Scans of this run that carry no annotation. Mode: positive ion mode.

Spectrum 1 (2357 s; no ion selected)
high (above 20% of base peak):
749.9

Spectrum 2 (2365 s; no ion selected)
high (above 20% of base peak):
748.3, 749.2

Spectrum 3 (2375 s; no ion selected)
high (above 20% of base peak):
1162.5

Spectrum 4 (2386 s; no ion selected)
high (above 20% of base peak):
916.8

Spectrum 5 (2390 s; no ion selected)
high (above 20% of base peak):
749.3

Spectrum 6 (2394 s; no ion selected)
high (above 20% of base peak):
774.8, 775.1, 775.8, 776.1

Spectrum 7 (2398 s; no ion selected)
high (above 20% of base peak):
749.0, 749.3, 749.5, 749.9

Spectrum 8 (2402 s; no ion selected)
high (above 20% of base peak):
775.2, 775.6, 950.5

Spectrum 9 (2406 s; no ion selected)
high (above 20% of base peak):
749.0, 749.6, 749.8
mid (5-20%):
672.9, 722.2, 748.5, 749.4, 750.3, 751.4

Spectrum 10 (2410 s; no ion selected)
high (above 20% of base peak):
700.5, 774.6, 774.8, 775.0, 775.5, 775.6, 776.1, 776.6, 776.8, 777.4

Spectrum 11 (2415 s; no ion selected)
high (above 20% of base peak):
748.8, 749.1, 749.5, 749.9, 750.2
mid (5-20%):
748.3, 748.6, 750.4, 864.0, 865.8

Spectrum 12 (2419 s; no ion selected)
high (above 20% of base peak):
774.3, 774.7, 775.1, 775.3, 775.5, 775.8, 777.2, 777.7

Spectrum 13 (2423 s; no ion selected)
high (above 20% of base peak):
748.2, 748.4, 748.8, 749.0, 749.3, 749.5, 749.8, 750.7, 750.9

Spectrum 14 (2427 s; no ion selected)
high (above 20% of base peak):
774.7, 774.9

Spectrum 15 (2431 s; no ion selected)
high (above 20% of base peak):
748.7, 749.5, 749.9, 750.4

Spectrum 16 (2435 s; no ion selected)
high (above 20% of base peak):
774.2, 776.5

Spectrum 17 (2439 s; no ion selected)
high (above 20% of base peak):
748.8

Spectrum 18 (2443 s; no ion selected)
high (above 20% of base peak):
775.7

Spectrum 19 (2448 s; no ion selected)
high (above 20% of base peak):
1110.4

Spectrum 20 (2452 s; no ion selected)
high (above 20% of base peak):
776.2

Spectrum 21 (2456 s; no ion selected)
high (above 20% of base peak):
750.7

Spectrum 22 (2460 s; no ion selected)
high (above 20% of base peak):
630.9

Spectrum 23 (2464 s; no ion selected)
high (above 20% of base peak):
725.0, 726.0

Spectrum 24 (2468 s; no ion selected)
high (above 20% of base peak):
750.0, 751.4

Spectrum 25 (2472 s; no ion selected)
high (above 20% of base peak):
726.1, 728.4

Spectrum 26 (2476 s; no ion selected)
high (above 20% of base peak):
751.0, 751.5

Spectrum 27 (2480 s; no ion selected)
high (above 20% of base peak):
724.5, 724.8, 725.0, 725.2, 725.6, 725.8, 726.5, 727.6
mid (5-20%):
714.2, 724.3, 726.7, 727.1, 751.0

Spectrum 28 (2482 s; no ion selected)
high (above 20% of base peak):
752.9

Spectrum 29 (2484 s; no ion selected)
high (above 20% of base peak):
702.9, 750.4, 750.7, 750.9, 778.2
mid (5-20%):
750.3, 751.3, 752.0, 776.9

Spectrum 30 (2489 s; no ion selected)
high (above 20% of base peak):
675.4, 724.4, 724.7, 725.1, 725.5, 725.8, 726.1, 750.4, 750.8, 751.0, 751.2, 751.7, 899.1

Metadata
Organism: Homo sapiens
Mass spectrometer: ABI Sciex 4000 QTrap
Study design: Lipidomics of fibroblasts defective in peroxisome division factors (DLP1, NME3, Pex11β) compared with controls. Mouse embryonic fibroblasts from Drp1- and Pex11β-knockout mice are compared with wild type. Phospholipid composition was measured by targeted LC-MS/MS.
Run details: method: reversed phase, PE detection; material: cultured human fibroblasts; chromatography: Reversed phase; Aquity BEH C18 (150 × 1.0 mm, 1.7 μm)
Dataset: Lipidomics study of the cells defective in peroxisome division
